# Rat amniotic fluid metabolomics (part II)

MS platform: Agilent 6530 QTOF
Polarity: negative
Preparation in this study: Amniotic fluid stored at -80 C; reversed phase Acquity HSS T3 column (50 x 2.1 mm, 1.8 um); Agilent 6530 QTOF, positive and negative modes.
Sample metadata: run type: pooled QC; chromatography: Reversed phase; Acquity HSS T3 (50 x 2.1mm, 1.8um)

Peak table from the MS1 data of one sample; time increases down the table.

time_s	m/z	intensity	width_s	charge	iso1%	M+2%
1159	175.959	1.3e3	93	-	-	-
1159	279.867	1.2e3	9	-	-	-
1160	136.862	1.2e3	19	-	-	-
1160	207.931	1.0e3	19	-	-	-
1161	154.989	1.1e3	4	-	-	-
1162	221.842	1.3e3	10	-	-	-
1162	146.935	1.5e3	14	-	-	-
1162	281.862	1.1e3	11	-	-	-
1163	265.853	1.4e3	6	-	-	-
1163	523.327	1.2e3	5	1	38	-
1164	234.911	9.5e2	17	-	-	-
1165	257.820	1.4e3	12	-	-	-
1165	267.849	1.2e3	37	-	-	-
1165	170.870	1.2e3	47	-	-	-
1166	279.865	1.4e3	6	-	-	-
1167	556.326	3.4e3	5	1	30	-
1168	178.966	1.0e3	12	-	-	-
1169	136.895	1.2e3	4	-	-	-
1169	221.845	1.0e3	4	-	-	-
1169	265.851	1.5e3	6	-	-	-
1170	229.879	9.4e2	9	-	-	-
1171	192.928	1.0e3	16	-	-	-
1172	243.194	1.6e3	5	-	-	-
1172	113.989	1.1e3	3	-	-	-
1173	243.197	1.6e3	6	-	-	-
1173	542.333	1.0e3	5	1	43	-
1174	995.660	2.2e3	4	1	72	61
1176	271.835	9.4e2	39	-	-	-
1178	134.892	2.4e3	60	-	-	-
1178	146.933	1.3e3	18	-	-	-
1178	257.821	1.2e3	4	-	-	-
1179	265.852	1.1e3	8	-	-	-
1179	238.080	1.0e3	5	-	-	-
1180	523.327	3.4e3	5	1	45	-
1180	513.299	1.8e3	5	1	42	-
1181	361.203	1.2e3	16	-	-	-
1182	440.887	1.2e3	31	-	-	-
1183	279.866	1.6e3	23	-	-	-
1183	265.850	1.5e3	4	-	-	-
1183	175.959	1.3e3	48	-	-	-
1183	207.931	1.2e3	15	-	-	-
1184	154.988	1.1e3	8	-	-	-
1184	136.890	1.5e3	5	-	-	-
1184	229.180	1.3e3	41	-	-	-
1184	498.931	1.0e3	4	-	-	-
1185	257.818	1.2e3	11	-	-	-
1185	219.849	1.2e3	5	-	-	-
1185	225.063	1.0e3	6	-	-	-
1186	221.843	1.0e3	22	-	-	-
1186	280.622	1.9e3	42	-	-	-
1188	215.869	1.2e3	7	-	-	-
1188	215.871	1.5e3	8	-	-	-
1189	265.853	1.2e3	8	-	-	-
1190	433.259	1.7e3	4	1	29	-
1191	407.139	1.2e3	5	-	-	-
1191	132.937	1.1e3	6	-	-	-
1191	345.169	1.9e3	5	-	-	-
1191	238.077	1.2e3	21	-	-	-
1193	290.036	9.4e2	5	-	-	-
1194	611.288	2.6e3	5	1	42	-
1194	300.066	1.5e3	4	-	-	-
1194	171.138	1.0e3	5	-	-	-
1194	604.203	2.7e3	5	1	43	74
1194	134.864	2.2e3	33	-	-	-
1194	542.333	1.7e3	7	1	46	-
1194	136.892	1.5e3	9	-	-	-
1194	651.485	1.4e3	4	1	57	-
1194	301.097	1.3e3	4	-	-	-
1194	516.516	1.3e3	5	-	-	-
1194	527.553	1.3e3	4	-	-	-
1194	369.085	1.2e3	6	-	-	-
1194	640.180	1.1e3	4	-	-	-
1195	624.260	1.9e3	5	1	64	18
1195	614.233	1.3e3	6	1	51	-
1195	591.320	1.1e3	6	1	35	-
1196	170.869	1.0e3	3	-	-	-
1197	132.939	1.2e3	11	-	-	-
1197	219.850	1.1e3	7	-	-	-
1198	110.976	2.6e3	369	-	-	-
1198	154.988	1.0e3	4	-	-	-
1199	235.858	1.2e3	65	-	-	-
1199	170.942	1.1e3	17	-	-	-
1199	207.929	1.1e3	8	-	-	-
1199	172.867	9.4e2	13	-	-	-
1199	435.274	1.3e3	5	-	-	-
1200	281.861	1.0e3	7	-	-	-
1200	235.924	9.9e2	7	-	-	-
1201	233.860	1.5e3	5	-	-	-
1201	377.269	1.1e3	33	-	-	-
1203	128.954	9.5e2	4	-	-	-
1204	224.565	9.9e2	8	-	-	-
1204	192.928	1.1e3	24	-	-	-
1205	243.889	9.6e2	26	-	-	-
1205	235.923	1.0e3	21	-	-	-
1206	173.926	1.9e3	79	-	-	-
1206	247.171	1.7e3	5	1	23	-
1206	269.841	1.4e3	25	-	-	-
1206	203.885	1.1e3	24	-	-	-
1207	293.176	1.6e3	5	-	-	-
1207	221.843	9.8e2	12	-	-	-
1208	275.165	1.9e3	6	-	-	-
1208	779.364	1.9e3	5	1	57	-
1208	769.334	1.6e3	4	1	31	42
1208	132.938	1.1e3	5	-	-	-
1208	377.267	1.0e3	6	-	-	-
1209	255.822	1.4e3	64	-	-	-
1209	281.863	1.0e3	8	-	-	-
1210	243.196	9.6e2	16	-	-	-
1210	243.195	1.2e3	9	-	-	-
1211	498.289	4.3e3	19	1	40	12
1212	437.289	1.0e3	5	-	-	-
1212	178.964	1.1e3	3	-	-	-
1213	201.889	1.3e3	26	-	-	-
1213	265.852	1.3e3	39	-	-	-
1213	132.938	1.2e3	4	-	-	-
1213	507.223	2.6e3	5	1	30	-
1213	154.989	1.1e3	5	-	-	-
1215	129.972	1.2e3	61	-	-	-
1216	238.077	1.3e3	6	-	-	-
1216	132.941	1.2e3	12	-	-	-
1217	382.207	2.3e3	5	1	31	-
1217	429.325	4.0e3	4	1	30	32
1217	525.307	1.9e3	4	1	36	-
1217	439.355	1.7e3	5	1	38	-
1217	350.209	1.5e3	12	-	-	-
1217	146.930	1.3e3	7	-	-	-
1218	329.850	1.0e3	19	-	-	-
1219	221.843	1.0e3	15	-	-	-
1220	178.961	1.1e3	24	-	-	-
1221	269.838	1.2e3	21	-	-	-
1221	234.911	9.6e2	7	-	-	-
1222	187.875	1.0e3	21	-	-	-
1224	316.947	1.1e3	111	-	-	-
1224	397.226	9.8e2	7	-	-	-
1224	219.847	1.5e3	78	-	-	-
1224	136.889	1.3e3	3	-	-	-
1224	294.884	9.4e2	75	-	-	-
1225	146.934	1.4e3	33	-	-	-
1225	235.856	1.1e3	10	-	-	-
1225	238.931	9.6e2	5	-	-	-
1226	528.178	1.7e3	4	-	-	-
1227	215.870	1.6e3	124	-	-	-
1227	207.931	1.2e3	5	-	-	-
1227	207.836	2.0e3	38	-	-	-
1228	407.280	1.6e3	4	-	-	-
1228	136.893	1.4e3	8	-	-	-
1229	281.863	1.1e3	26	-	-	-
1230	269.841	1.2e3	7	-	-	-
1230	154.994	1.2e3	5	-	-	-
1232	243.196	1.9e3	12	-	-	-
1232	361.202	1.7e3	13	1	31	-
1233	132.936	1.3e3	6	-	-	-
1233	136.889	1.4e3	5	-	-	-
1233	146.930	1.3e3	3	-	-	-
1233	238.930	1.1e3	9	-	-	-
1234	280.622	1.7e3	94	-	-	-
1235	233.862	1.7e3	36	-	-	-
1236	146.933	1.4e3	8	-	-	-
1236	232.915	2.1e3	150	-	-	-
1237	132.943	1.4e3	4	-	-	-
1237	431.243	1.4e3	7	1	29	-
1237	203.884	1.2e3	18	-	-	-
1237	165.896	1.0e3	20	-	-	-
1238	233.864	1.5e3	5	-	-	-
1238	279.864	1.1e3	4	-	-	-
1238	508.875	1.1e3	111	-	-	-
1239	166.924	2.4e3	193	-	-	-
1241	134.892	3.0e3	57	-	-	-
1241	207.836	1.8e3	20	-	-	-
1242	293.179	1.2e3	19	-	-	-
1242	271.835	9.9e2	49	-	-	-
1243	221.843	9.7e2	16	-	-	-
1244	187.873	9.8e2	30	-	-	-
1245	104.954	1.4e3	71	-	-	-
1246	315.254	1.4e3	5	-	-	-
1247	154.986	1.2e3	5	-	-	-
1247	238.932	1.1e3	13	-	-	-
1248	431.243	1.3e3	6	-	-	-
1249	269.840	1.2e3	12	-	-	-
1249	225.065	1.2e3	9	-	-	-
1250	246.889	9.5e2	7	-	-	-
1251	219.846	1.3e3	14	-	-	-
1252	257.819	1.2e3	83	-	-	-
1252	265.855	1.0e3	6	-	-	-
1252	238.078	1.3e3	22	-	-	-
1253	203.886	1.0e3	21	-	-	-
1254	399.253	3.2e3	5	1	32	-
1254	134.864	2.3e3	5	-	-	-
1254	217.866	1.2e3	126	-	-	-
1255	92.928	1.3e3	49	-	-	-
1256	175.959	1.2e3	72	-	-	-
1257	271.837	1.2e3	5	-	-	-
1257	440.888	1.5e3	117	-	-	-
1257	705.328	1.5e3	4	1	46	-
1257	695.297	1.3e3	4	-	-	-
1257	265.853	1.2e3	4	-	-	-
1258	238.079	9.5e2	8	-	-	-
1260	368.889	1.0e3	79	-	-	-
1260	165.897	9.5e2	6	-	-	-
1261	329.852	1.1e3	37	-	-	-
1261	154.995	1.3e3	14	-	-	-
1261	211.917	1.1e3	21	-	-	-
1262	376.226	3.4e3	11	-	-	-
1263	377.268	2.3e3	18	1	30	-
1263	243.890	9.7e2	21	-	-	-
1263	221.842	1.0e3	28	-	-	-
1264	132.940	1.4e3	37	-	-	-
1265	246.888	1.0e3	8	-	-	-
1267	250.146	3.6e3	5	1	25	-
1267	238.077	1.0e3	11	-	-	-
1267	503.258	9.9e2	5	-	-	-
1267	135.900	9.9e2	59	-	-	-
1268	250.144	3.7e3	5	1	25	-
1268	225.064	1.1e3	43	-	-	-
1268	265.854	9.5e2	19	-	-	-
1269	269.212	3.6e3	7	1	22	-
1270	281.865	1.2e3	17	-	-	-
1270	238.931	9.8e2	28	-	-	-
1271	211.919	1.0e3	13	-	-	-
1271	178.954	9.7e2	14	-	-	-
1272	134.864	2.4e3	16	-	-	-
1272	285.206	1.9e3	4	-	-	-
1272	315.254	3.6e3	4	1	19	-
1272	280.625	1.6e3	7	2	43	-
1273	134.892	3.7e3	24	-	-	-
1273	198.931	1.1e3	58	-	-	-
1275	279.617	9.9e2	5	-	-	-
1276	304.914	3.1e3	361	-	-	-
1276	187.873	1.1e3	14	-	-	-
1276	415.317	1.5e3	4	1	32	-
1276	154.997	1.1e3	6	-	-	-
1277	219.847	1.2e3	39	-	-	-
1277	300.902	1.2e3	14	-	-	-
1277	238.077	1.0e3	12	-	-	-
1278	372.901	1.7e3	204	-	-	-
1279	378.918	2.0e3	178	-	-	-
1279	265.852	9.6e2	9	-	-	-
1280	502.268	1.5e3	3	-	-	-
1280	184.911	1.2e3	6	-	-	-
1281	398.195	1.3e3	3	-	-	-
1282	269.212	2.3e3	4	-	-	-
1283	339.216	1.6e3	4	-	-	-
1283	154.994	9.4e2	5	-	-	-
1284	536.298	1.1e3	9	-	-	-
1285	368.890	9.8e2	41	-	-	-
1285	281.863	1.1e3	50	-	-	-
1286	266.151	2.2e3	22	-	-	-
1286	267.147	1.2e3	8	-	-	-
1286	547.292	1.1e3	4	-	-	-
1287	154.999	1.1e3	9	-	-	-
1287	265.857	9.5e2	7	-	-	-
1288	257.212	1.1e3	23	-	-	-
1288	257.821	1.0e3	7	-	-	-
1288	414.888	9.7e2	17	-	-	-
1288	445.259	1.7e3	4	1	38	-
1288	276.160	1.4e3	3	-	-	-
1289	184.914	1.3e3	42	-	-	-
1289	260.908	9.7e2	17	-	-	-
1289	316.948	9.5e2	27	-	-	-
1289	269.212	3.2e3	4	-	-	-
1289	190.928	1.8e3	98	-	-	-
1290	304.913	2.8e3	42	-	-	-
1290	508.874	1.2e3	41	-	-	-
1290	333.137	1.0e3	15	-	-	-
1291	295.227	1.2e3	4	-	-	-
1291	304.915	2.4e3	6	-	-	-
1291	243.195	1.3e3	6	-	-	-
1292	221.844	9.6e2	9	-	-	-
1293	300.901	1.3e3	22	-	-	-
1294	570.259	1.7e3	4	-	-	-
1294	271.836	1.5e3	24	-	-	-
1294	648.276	1.2e3	4	-	-	-
1294	598.245	1.1e3	3	-	-	-
1294	281.862	1.0e3	6	-	-	-
1294	710.246	9.7e2	3	-	-	-
1295	642.257	1.8e3	4	1	41	-
1295	257.820	1.2e3	9	-	-	-
1295	584.230	1.3e3	4	1	45	-
1295	415.249	1.1e3	4	-	-	-
1295	362.872	9.7e2	8	-	-	-
1296	536.300	2.4e3	4	-	-	-
1296	265.853	1.1e3	4	-	-	-
1296	310.930	2.9e3	544	-	-	-
1296	446.904	1.0e3	111	-	-	-
1297	586.314	1.7e3	4	-	-	-
1297	562.313	3.0e3	4	1	31	24
1297	438.268	1.4e3	4	-	-	-
1298	269.212	1.7e3	5	-	-	-
1298	311.223	1.5e3	5	-	-	-
1298	437.288	1.0e3	3	-	-	-
1299	300.903	1.3e3	12	-	-	-
1299	155.001	1.1e3	38	-	-	-
1300	528.285	2.5e3	4	-	-	-
1300	192.928	1.7e3	59	-	-	-
1300	527.195	2.6e3	4	1	40	-
1300	379.271	1.2e3	9	1	29	-
1301	659.146	1.9e3	4	-	-	-
1301	257.212	1.1e3	13	-	-	-
1301	329.848	9.7e2	16	-	-	-
1302	246.888	1.1e3	7	-	-	-
1303	397.238	3.9e3	4	1	37	-
1303	508.875	1.0e3	25	-	-	-
1303	221.946	1.4e3	27	-	-	-
1304	383.229	1.8e3	3	-	-	-
1304	280.622	1.2e3	25	-	-	-
1304	175.958	1.2e3	27	-	-	-
1304	281.865	1.1e3	10	-	-	-
1305	224.062	1.4e3	18	-	-	-
1305	238.931	9.4e2	17	-	-	-
1306	319.226	1.9e3	4	-	-	-
1306	299.149	1.5e3	12	-	-	-
1306	329.126	3.2e3	4	-	-	-
1306	328.099	2.6e3	4	-	-	-
1306	318.070	2.4e3	4	-	-	-
1306	576.285	2.1e3	4	-	-	-
1306	267.157	2.0e3	4	-	-	-
1306	295.226	1.8e3	10	-	-	-
1306	397.115	1.8e3	4	-	-	-
1306	654.299	1.2e3	4	-	-	-
1306	465.105	1.2e3	3	-	-	-
1306	446.228	1.1e3	11	-	-	-
1306	578.283	9.4e2	4	-	-	-
1307	299.096	3.5e3	4	1	34	-
1307	552.286	3.0e3	4	1	35	43
1307	449.253	3.0e3	4	-	-	-
1307	630.302	1.7e3	4	-	-	-
1308	498.263	4.0e3	3	1	28	-
1308	284.224	2.4e3	3	-	-	-
1308	383.258	1.9e3	4	1	30	-
1308	556.319	1.1e3	4	-	-	-
1309	410.270	4.0e3	3	1	35	-
1309	285.243	2.8e3	7	-	-	-
1309	366.211	2.7e3	4	-	-	-
1309	526.316	2.2e3	4	-	-	-
1309	474.261	1.9e3	4	-	-	-
1309	365.140	1.2e3	21	-	-	-
1309	243.196	2.8e3	5	1	19	-
1309	417.232	1.2e3	2	-	-	-
1309	125.874	1.0e3	20	-	-	-
1310	298.156	3.1e3	28	-	-	-
1310	235.170	2.8e3	3	1	19	-
1310	424.285	2.5e3	3	1	32	-
1310	297.239	3.8e3	10	1	26	-
1310	596.274	2.6e3	8	-	-	-
1310	610.246	2.5e3	8	1	38	-
1310	674.288	2.1e3	4	1	36	-
1310	279.866	2.0e3	6	-	-	-
1310	624.262	1.7e3	3	-	-	-
1310	235.859	1.6e3	42	-	-	-
1310	142.929	1.3e3	54	-	-	-
1310	255.822	1.2e3	29	-	-	-
1310	478.296	1.2e3	7	-	-	-
1310	804.243	1.1e3	8	-	-	-
1311	207.836	2.9e3	19	-	-	-
1311	668.272	2.7e3	8	-	-	-
1311	269.212	2.4e3	4	-	-	-
1311	736.256	1.6e3	9	1	37	-
1311	658.246	1.1e3	5	-	-	-
1311	495.279	1.1e3	18	-	-	-
1311	281.863	1.2e3	19	-	-	-
1311	238.931	1.1e3	16	-	-	-
1312	271.227	4.8e3	4	1	17	-
1312	371.241	9.7e2	5	-	-	-
1312	148.933	9.5e2	5	-	-	-
1313	293.210	3.4e3	2	1	29	-
1313	621.320	4.2e3	4	1	36	45
1313	233.861	2.5e3	58	-	-	-
1313	219.850	1.2e3	12	-	-	-
1314	429.298	2.7e3	3	1	36	-
1314	475.305	2.5e3	4	-	-	-
1314	271.835	1.6e3	17	-	-	-
1314	205.840	3.1e3	18	-	-	-
1315	269.839	1.7e3	43	-	-	-
1315	624.271	1.6e3	4	-	-	-
1315	235.857	1.5e3	18	-	-	-
1315	184.909	1.1e3	10	-	-	-
1315	114.934	1.3e3	50	-	-	-
1315	187.875	9.7e2	17	-	-	-
1316	619.289	1.8e3	13	1	38	-
1316	249.149	1.3e3	3	-	-	-
1316	162.932	9.4e2	11	-	-	-
1316	260.911	9.4e2	3	-	-	-
1317	299.153	1.1e3	7	-	-	-
1317	632.319	4.7e3	3	1	31	-
1317	477.319	3.7e3	2	-	-	-
1317	431.314	2.9e3	4	-	-	-
1317	201.889	2.8e3	35	-	-	-
1317	694.287	2.0e3	3	-	-	-
1317	279.867	1.8e3	11	-	-	-
1317	622.297	1.8e3	3	-	-	-
1317	700.306	1.3e3	3	-	-	-
1318	431.317	2.2e3	5	-	-	-
1318	650.280	9.8e2	4	-	-	-
1318	384.231	9.5e2	4	-	-	-
1318	162.839	2.8e3	37	-	-	-
1318	786.275	2.0e3	4	1	46	-
1318	121.905	1.9e3	54	-	-	-
1318	211.917	1.2e3	28	-	-	-
1318	854.261	1.1e3	3	-	-	-
1318	209.834	9.7e2	29	-	-	-
